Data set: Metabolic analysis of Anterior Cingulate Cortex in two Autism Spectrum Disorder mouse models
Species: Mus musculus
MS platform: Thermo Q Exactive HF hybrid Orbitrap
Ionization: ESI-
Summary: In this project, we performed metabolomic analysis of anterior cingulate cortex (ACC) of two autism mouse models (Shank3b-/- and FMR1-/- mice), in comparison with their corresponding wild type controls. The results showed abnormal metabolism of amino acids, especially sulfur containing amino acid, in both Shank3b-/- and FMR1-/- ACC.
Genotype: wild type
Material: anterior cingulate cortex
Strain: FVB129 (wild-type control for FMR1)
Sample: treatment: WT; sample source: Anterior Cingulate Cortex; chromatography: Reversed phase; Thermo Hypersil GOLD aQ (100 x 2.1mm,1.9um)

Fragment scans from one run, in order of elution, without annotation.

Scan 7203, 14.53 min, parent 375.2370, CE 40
+++ [over 30%]: 131.0139	345.1554. ++ [10 to 30%]: 327.1451	130.0178	190.9823	213.2164. + [up to 10%]: 245.2014	172.9707	193.1732	101.1412	55.0783	52.9277.

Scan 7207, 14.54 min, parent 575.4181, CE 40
+++ [over 30%]: 253.2180. + [up to 10%]: 253.1866	253.2492.

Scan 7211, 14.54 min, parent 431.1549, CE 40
+++ [over 30%]: 160.9359	116.9289	142.9252	431.1602. ++ [10 to 30%]: 302.3066	343.1407	59.0140	253.2180	387.1495	172.0391	99.9256	183.8148. + [up to 10%]: 117.9288.

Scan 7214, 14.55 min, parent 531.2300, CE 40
+++ [over 30%]: 149.1339	288.1856	334.0890	263.2655	56.9703.

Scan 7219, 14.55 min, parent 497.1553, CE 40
+++ [over 30%]: 437.1342. ++ [10 to 30%]: 410.1088	239.9066	241.8855	252.9822	302.2983	208.0330	216.9006	393.1436	117.0001	383.9756	121.0442.

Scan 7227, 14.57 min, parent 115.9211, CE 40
+++ [over 30%]: 115.9209	99.9260. + [up to 10%]: 100.9263.

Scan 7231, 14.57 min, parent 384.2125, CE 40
+++ [over 30%]: 59.0140. ++ [10 to 30%]: 60.0174	324.1928. + [up to 10%]: 61.0182	302.2802	213.0841	361.0315	216.0079	72.9420	276.9580	75.0338.

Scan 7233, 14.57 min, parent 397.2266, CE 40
+++ [over 30%]: 59.0140	339.2004	152.9684. ++ [10 to 30%]: 116.9288	115.9210	183.0126. + [up to 10%]: 302.2789	99.9255	73.0778	328.2192	53.9866	95.9290	207.8487	204.9164.

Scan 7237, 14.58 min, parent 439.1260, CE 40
+++ [over 30%]: 439.1260	99.9262	375.1645. ++ [10 to 30%]: 218.9761	183.0126. + [up to 10%]: 339.2010	115.9212	282.9381	239.0748.

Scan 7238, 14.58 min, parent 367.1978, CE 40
+++ [over 30%]: 302.2958	239.0759	253.0923. ++ [10 to 30%]: 99.8989	355.8677	300.9695	149.1285	53.0443.

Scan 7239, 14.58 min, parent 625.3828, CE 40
+++ [over 30%]: 381.1602	363.1492. ++ [10 to 30%]: 625.3832. + [up to 10%]: 365.1285	210.9561	381.1020	381.2182	302.3046.

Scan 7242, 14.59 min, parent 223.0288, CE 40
+++ [over 30%]: 223.0289. ++ [10 to 30%]: 74.9911. + [up to 10%]: 149.0101	93.0017	206.9978	177.9028	220.7697.

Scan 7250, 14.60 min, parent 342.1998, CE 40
+++ [over 30%]: 342.2012. ++ [10 to 30%]: 185.0073	186.0111. + [up to 10%]: 177.9029	184.0155	99.9261	302.2841	74.0247	183.0116	174.9515	114.0672	172.9492	171.9990	131.0747	119.0509.

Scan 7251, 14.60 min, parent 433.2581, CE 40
+++ [over 30%]: 152.9962	302.2738	302.3137	327.2317	78.9595	245.0449	310.7498	96.0178.

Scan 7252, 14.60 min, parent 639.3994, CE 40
+++ [over 30%]: 395.1751	639.3960	363.1490. ++ [10 to 30%]: 302.3018. + [up to 10%]: 471.7244	63.9322	381.2284.

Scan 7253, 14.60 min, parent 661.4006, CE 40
+++ [over 30%]: 302.2751	661.4081	339.2017	88.9248	374.8539	164.1678	167.8631.

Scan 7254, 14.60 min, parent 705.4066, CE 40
+++ [over 30%]: 339.1983	302.2884. ++ [10 to 30%]: 330.1147	602.0856	50.0706.

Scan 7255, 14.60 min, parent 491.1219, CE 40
+++ [over 30%]: 491.1221. ++ [10 to 30%]: 302.3004	142.9252	277.9195	321.9276	481.1990	195.2069.

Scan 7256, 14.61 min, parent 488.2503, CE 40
+++ [over 30%]: 488.2503	130.0179	131.0140. ++ [10 to 30%]: 339.2000	356.2289	474.4926.

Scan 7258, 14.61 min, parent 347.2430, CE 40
+++ [over 30%]: 59.0141	302.2805	204.9792	308.0444. ++ [10 to 30%]: 80.9661	216.8224.

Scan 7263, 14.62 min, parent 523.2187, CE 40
+++ [over 30%]: 505.2090	116.9288	302.3035. ++ [10 to 30%]: 391.1959	409.2033	152.9961	99.9264	78.9593	81.1063	83.0696	70.9901.

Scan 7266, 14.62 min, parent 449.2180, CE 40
+++ [over 30%]: 449.2180. ++ [10 to 30%]: 302.3041	302.2697	274.8596	165.9076	241.1181.

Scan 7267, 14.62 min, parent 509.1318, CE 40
+++ [over 30%]: 116.9288	281.2481. + [up to 10%]: 241.5797	391.6107	58.8559	55.7137	66.6678	98.2624.

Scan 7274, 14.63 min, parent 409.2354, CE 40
+++ [over 30%]: 327.2334	59.0140	152.9965	283.2442	409.2369	78.9592. ++ [10 to 30%]: 302.3005	303.2342. + [up to 10%]: 349.2288	360.0988	394.3255	105.0180.

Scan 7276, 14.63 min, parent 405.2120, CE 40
+++ [over 30%]: 405.2112	391.1964. ++ [10 to 30%]: 323.1888	302.2704	302.3100. + [up to 10%]: 51.0432.

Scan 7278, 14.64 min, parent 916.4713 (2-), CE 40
+++ [over 30%]: 916.4742. ++ [10 to 30%]: 290.0895	1542.8586	1543.8330. + [up to 10%]: 887.6494	557.9028	251.5382	407.9110	513.1504	405.4512.

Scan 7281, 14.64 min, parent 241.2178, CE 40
+++ [over 30%]: 241.2176. + [up to 10%]: 241.2773	241.1405	241.2643.

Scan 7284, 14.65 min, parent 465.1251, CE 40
+++ [over 30%]: 465.1254	116.9289	421.1179. ++ [10 to 30%]: 302.2993	251.9224	59.0140	142.9253	237.8710. + [up to 10%]: 236.8630	381.8160	422.1192	99.9262	82.0373	406.0940	234.9175	97.8566	177.9035	375.1859.

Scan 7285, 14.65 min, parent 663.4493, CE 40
+++ [over 30%]: 327.2336	626.1245	131.6665	64.6045	236.9519	59.3046	270.5114.

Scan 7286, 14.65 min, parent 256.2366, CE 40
+++ [over 30%]: 256.2373. + [up to 10%]: 166.6387	50.3146	124.4939	153.4129.

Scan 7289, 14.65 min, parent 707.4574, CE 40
+++ [over 30%]: 381.2308	379.2173	327.2342	307.6678	271.0046	407.7260	256.7393.

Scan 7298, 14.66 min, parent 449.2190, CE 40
+++ [over 30%]: 449.2202. ++ [10 to 30%]: 302.2888	350.8891	344.3492	80.9962	89.9476	92.9929.

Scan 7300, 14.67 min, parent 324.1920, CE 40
+++ [over 30%]: 324.1931	306.1827. ++ [10 to 30%]: 78.9672	76.9702	304.1844. + [up to 10%]: 77.9696	308.1602	290.1508	242.2203	94.9808	136.9904	245.9098	201.0997.

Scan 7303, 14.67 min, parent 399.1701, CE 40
+++ [over 30%]: 154.9479. ++ [10 to 30%]: 399.1696. + [up to 10%]: 172.9580	381.1596	302.2979	383.1383.

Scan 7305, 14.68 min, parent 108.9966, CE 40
+++ [over 30%]: 76.9703. ++ [10 to 30%]: 108.9966	94.9810. + [up to 10%]: 60.9755	90.9861.

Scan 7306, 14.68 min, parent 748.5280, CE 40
+++ [over 30%]: 327.2325	748.5229	78.9593	302.2943	283.2429. ++ [10 to 30%]: 281.2487	438.2953	504.7030	551.5443	105.0597	564.3802	458.8051	116.1265	509.1036	109.0746	113.9752.

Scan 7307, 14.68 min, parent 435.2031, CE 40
+++ [over 30%]: 435.2050. ++ [10 to 30%]: 152.9962	108.9966	302.2856	303.2328	78.9592	381.2299. + [up to 10%]: 240.0324.

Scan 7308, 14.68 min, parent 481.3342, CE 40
+++ [over 30%]: 409.3118	116.9289	180.8909	256.2370	115.9210. ++ [10 to 30%]: 481.3308	352.2417	255.2336	154.9477	59.0140	337.2172	303.2331	399.1717. + [up to 10%]: 152.9964	117.9294	401.2009	99.9265	236.9839.

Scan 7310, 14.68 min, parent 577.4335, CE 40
+++ [over 30%]: 241.2173	255.2346	316.9099	391.7648	152.9971.

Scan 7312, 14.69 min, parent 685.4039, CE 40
+++ [over 30%]: 381.1603	625.3839	363.1505. ++ [10 to 30%]: 365.1300. + [up to 10%]: 302.3069	302.2718	441.1255	423.1168	210.9570	486.5012	238.1229	112.0763.

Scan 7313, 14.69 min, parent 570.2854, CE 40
+++ [over 30%]: 152.9964	78.9593. ++ [10 to 30%]: 483.2525	101.0253	374.6546	333.1223	533.4798	188.9119	68.0916	51.9285	274.9935	304.0202	151.8562.

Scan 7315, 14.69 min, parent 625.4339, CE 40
+++ [over 30%]: 303.2336	381.1604. ++ [10 to 30%]: 363.1498. + [up to 10%]: 259.2436	59.0141	365.1270	210.9565.

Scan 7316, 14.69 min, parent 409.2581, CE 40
+++ [over 30%]: 303.2329	59.0141	152.9965	105.0174	78.9594. ++ [10 to 30%]: 304.2357	302.2803	302.3148. + [up to 10%]: 352.2430	85.9531	101.9500	183.0932	174.8302.

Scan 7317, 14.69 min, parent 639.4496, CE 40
+++ [over 30%]: 395.1754	303.2336	363.1498. + [up to 10%]: 379.1434	302.2946	395.2339	224.9708	303.1972	381.1563	101.0242.

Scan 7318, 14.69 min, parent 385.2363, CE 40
+++ [over 30%]: 303.2336	59.0141. ++ [10 to 30%]: 385.2365. + [up to 10%]: 259.2453	302.3044	131.0831	303.2741	114.9724	279.2329.

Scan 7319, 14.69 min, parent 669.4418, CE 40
+++ [over 30%]: 365.2008	303.2340	120.9777. + [up to 10%]: 138.9882	173.1743	416.8796	438.2568	208.0666	623.3469.

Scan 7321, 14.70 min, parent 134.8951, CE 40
+++ [over 30%]: 134.8950. + [up to 10%]: 99.9263	120.9775.

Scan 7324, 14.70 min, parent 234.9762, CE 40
+++ [over 30%]: 59.0140. + [up to 10%]: 148.9396	207.9534	234.9762	190.9874.

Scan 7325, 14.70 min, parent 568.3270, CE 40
+++ [over 30%]: 101.0247	255.2341. ++ [10 to 30%]: 78.9594	152.9963	452.2786	302.2845. + [up to 10%]: 568.3264	481.2375	536.3025	95.9517	196.0377	522.6408	112.8925	62.9496	360.1599	325.3033.

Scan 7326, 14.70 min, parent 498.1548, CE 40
+++ [over 30%]: 456.1416	438.1344. ++ [10 to 30%]: 414.1329	227.9346	396.1203	437.5043	150.9898. + [up to 10%]: 242.9201	314.3515	228.2427	261.7133	111.9450.

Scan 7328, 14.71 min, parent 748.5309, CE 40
+++ [over 30%]: 327.2354	78.9594	748.5228	302.2869	281.2487	283.2447. ++ [10 to 30%]: 255.2348	149.1478	438.3006	344.7732	152.9975	554.3490	307.3653.

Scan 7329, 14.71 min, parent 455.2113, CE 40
+++ [over 30%]: 59.0140	437.1993	279.2336. ++ [10 to 30%]: 302.3077	435.2024	210.9882	126.0548	161.9145	127.0256	252.7321.

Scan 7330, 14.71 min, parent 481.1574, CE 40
+++ [over 30%]: 116.9289	256.2375	180.8912	255.2346	409.3113	115.9210	154.9478	302.2755. ++ [10 to 30%]: 303.2317	59.0139	78.9593	399.1717	401.8330	106.0760.

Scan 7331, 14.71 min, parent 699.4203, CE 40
+++ [over 30%]: 302.2893	395.1755	639.3983	279.2348	303.2341. ++ [10 to 30%]: 300.9236	310.3564	262.0910.

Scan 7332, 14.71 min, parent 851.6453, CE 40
+++ [over 30%]: 303.2334	485.2842	607.3714. ++ [10 to 30%]: 458.6814. + [up to 10%]: 466.9371	739.8445	305.0296	363.1486	333.9820	76.9983.

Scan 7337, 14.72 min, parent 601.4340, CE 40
+++ [over 30%]: 279.2338.

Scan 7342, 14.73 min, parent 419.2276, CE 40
+++ [over 30%]: 405.2129	419.2267	302.2968. ++ [10 to 30%]: 175.0220	176.2250.

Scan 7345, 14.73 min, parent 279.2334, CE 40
+++ [over 30%]: 279.2337. + [up to 10%]: 279.3096.

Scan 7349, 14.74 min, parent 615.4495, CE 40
+++ [over 30%]: 279.2334. + [up to 10%]: 302.2901	337.1908	132.1244	203.7709	175.8900	221.2672	115.1256.

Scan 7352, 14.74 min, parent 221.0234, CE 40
+++ [over 30%]: 221.0239. ++ [10 to 30%]: 89.0028. + [up to 10%]: 59.0190	157.9839.

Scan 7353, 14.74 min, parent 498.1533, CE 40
+++ [over 30%]: 456.1431	438.1302	302.2891. ++ [10 to 30%]: 414.1312	330.2409	90.0264	207.1034	165.1361.

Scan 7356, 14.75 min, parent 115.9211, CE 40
+++ [over 30%]: 115.9210	99.9261. + [up to 10%]: 100.9262.

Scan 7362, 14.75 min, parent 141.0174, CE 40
+++ [over 30%]: 59.0140. ++ [10 to 30%]: 104.2704	59.5980	105.2532	62.9448	101.1545	116.1938	88.2117	53.3540.

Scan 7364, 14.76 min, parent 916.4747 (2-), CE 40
+++ [over 30%]: 916.4775. ++ [10 to 30%]: 290.0888	1542.8444	1543.8485	302.2796	208.4786. + [up to 10%]: 1043.8658	281.2497	337.2391	147.8608	302.3130	141.0252	283.2636	208.3669	233.9375	315.0576	169.1052.

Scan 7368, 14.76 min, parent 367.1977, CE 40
+++ [over 30%]: 302.3083	239.0757	225.0582	113.9438	197.1246.

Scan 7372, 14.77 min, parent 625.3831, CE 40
+++ [over 30%]: 381.1602. ++ [10 to 30%]: 363.1499	625.3822. + [up to 10%]: 365.1275	210.9565	381.1021	347.1214	152.9964.

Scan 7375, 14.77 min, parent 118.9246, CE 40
+++ [over 30%]: 118.9247. + [up to 10%]: 101.9246	102.9308.

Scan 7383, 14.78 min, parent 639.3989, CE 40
+++ [over 30%]: 395.1757	639.4000	363.1490. + [up to 10%]: 302.2990	78.9593.

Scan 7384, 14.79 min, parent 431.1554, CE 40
+++ [over 30%]: 116.9289	160.9361	142.9254	152.9957	431.1537	78.9591. ++ [10 to 30%]: 387.1485	343.1404	302.2834. + [up to 10%]: 89.8823.

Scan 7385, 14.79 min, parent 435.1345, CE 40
+++ [over 30%]: 152.9965	255.2337	435.1361	78.9592. ++ [10 to 30%]: 237.8705	405.1258. + [up to 10%]: 233.9125	265.9385	236.8644	420.1105	259.9315.

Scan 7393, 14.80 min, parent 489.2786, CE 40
+++ [over 30%]: 283.1112. + [up to 10%]: 267.0794	300.0766	131.0142	357.2282.

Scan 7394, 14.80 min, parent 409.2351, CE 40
+++ [over 30%]: 152.9963	78.9593. ++ [10 to 30%]: 409.2367	59.0140. + [up to 10%]: 96.9701	255.2337	171.0065.

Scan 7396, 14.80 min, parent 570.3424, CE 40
+++ [over 30%]: 302.3015	116.9290	78.9594	54.9711	131.9898	107.1253	129.9997	107.8700.

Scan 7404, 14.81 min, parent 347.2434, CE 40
+++ [over 30%]: 80.9652	302.2897	59.0139. ++ [10 to 30%]: 306.0716	65.0013.
